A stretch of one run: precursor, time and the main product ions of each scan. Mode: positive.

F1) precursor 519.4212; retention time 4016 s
-----
501.5542 = 1000,
469.5509 = 276,
281.3486 = 203,
257.3178 = 155,
502.6748 = 135,
280.3125 = 128,
500.5298 = 105,
483.5702 = 102,
263.3198 = 101,
251.1955 = 86,
283.2932 = 52,
468.6537 = 47,
407.4002 = 46,
223.2192 = 45
-----

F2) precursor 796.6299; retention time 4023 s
-----
184.0822 = 1000,
655.7365 = 334,
737.6372 = 269,
763.6493 = 92,
523.4800 = 75,
779.8156 = 63,
778.9615 = 58,
537.6755 = 53,
551.5312 = 51,
736.7611 = 44,
778.2177 = 35,
747.6638 = 34,
615.6748 = 33,
613.6710 = 31
-----

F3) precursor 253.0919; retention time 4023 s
-----
108.9278 = 1000,
116.9692 = 665,
132.9641 = 400,
98.9853 = 311,
235.1841 = 271,
235.1096 = 268,
195.0381 = 204,
109.1021 = 194,
168.9851 = 185,
95.0863 = 140,
150.9565 = 132,
123.0938 = 97,
211.1527 = 90,
193.1377 = 87
-----

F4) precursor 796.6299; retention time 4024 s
-----
184.0062 = 1000,
737.5679 = 248,
655.6262 = 245,
763.6381 = 106,
523.5579 = 77,
551.5806 = 64,
736.5280 = 63,
778.8765 = 61,
779.6536 = 54,
613.5938 = 51,
615.8262 = 44,
537.5629 = 38,
777.9148 = 36,
747.5604 = 28
-----

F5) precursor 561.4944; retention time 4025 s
-----
543.5898 = 1000,
525.5654 = 228,
463.5239 = 108,
544.5699 = 103,
263.2406 = 99,
391.4331 = 95,
477.5656 = 93,
419.4963 = 88,
281.2570 = 83,
417.3149 = 78,
449.4760 = 71,
421.3506 = 61,
309.3586 = 61,
321.3285 = 59
-----

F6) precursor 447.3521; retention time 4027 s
-----
289.1925 = 1000,
141.1128 = 863,
307.1938 = 412,
85.1218 = 312,
99.1309 = 261,
149.0927 = 88,
289.9727 = 18,
286.8961 = 18,
167.0428 = 17,
429.6513 = 14,
429.0277 = 11
-----

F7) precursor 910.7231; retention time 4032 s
-----
892.8170 = 1000,
851.7605 = 511,
893.7115 = 350,
283.2823 = 349,
651.7188 = 194,
868.7811 = 180,
550.6732 = 172,
451.4243 = 167,
493.4928 = 158,
775.7681 = 152,
813.1449 = 137,
834.0627 = 136,
756.9320 = 135,
736.0172 = 132
-----

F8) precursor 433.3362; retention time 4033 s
-----
275.1617 = 1000,
289.1655 = 993,
141.0777 = 784,
127.1310 = 626,
415.3876 = 349,
149.0526 = 315,
293.2577 = 314,
321.0239 = 277,
307.2885 = 234,
323.0513 = 220,
416.4543 = 146,
377.2325 = 99,
208.9887 = 55,
288.2031 = 52
-----

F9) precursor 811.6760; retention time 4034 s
-----
184.0350 = 1000,
752.6235 = 128,
794.8135 = 127,
753.6310 = 83,
185.0044 = 58,
793.7725 = 30,
618.2068 = 22,
627.6613 = 21,
628.7261 = 21,
751.5311 = 17,
629.7620 = 15,
783.4664 = 12,
524.4921 = 11,
777.7607 = 11
-----

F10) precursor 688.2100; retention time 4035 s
-----
361.0300 = 1000,
149.0465 = 591,
362.0297 = 408,
225.0451 = 398,
363.0283 = 388,
227.0420 = 373,
359.0328 = 361,
167.0571 = 349,
287.0099 = 341,
360.0330 = 303,
239.0971 = 239,
343.0197 = 237,
357.0715 = 236,
223.0827 = 220
-----

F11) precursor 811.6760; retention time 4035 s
-----
184.0342 = 1000,
752.6217 = 134,
794.8406 = 120,
753.6555 = 82,
185.1180 = 51,
793.8101 = 39,
618.2194 = 29,
628.6838 = 21,
629.8240 = 20,
751.6998 = 18,
795.8154 = 16,
749.9435 = 12,
627.7264 = 11
-----

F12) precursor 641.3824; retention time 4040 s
-----
623.6819 = 1000,
624.6044 = 810,
283.2589 = 740,
195.0725 = 562,
622.9051 = 393,
583.6850 = 295,
311.3707 = 241,
494.5839 = 211,
312.2544 = 191,
605.9158 = 163,
578.7249 = 139,
585.4222 = 135,
596.6010 = 125,
508.5926 = 115
-----

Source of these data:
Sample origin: Mus musculus
Mass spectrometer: LTQ Orbitrap Velos
Preparation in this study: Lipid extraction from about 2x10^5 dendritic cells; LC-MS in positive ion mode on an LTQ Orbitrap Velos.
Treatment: mock inoculum
Method: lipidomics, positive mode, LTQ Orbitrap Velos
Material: dendritic cells
Time: 8 h
Data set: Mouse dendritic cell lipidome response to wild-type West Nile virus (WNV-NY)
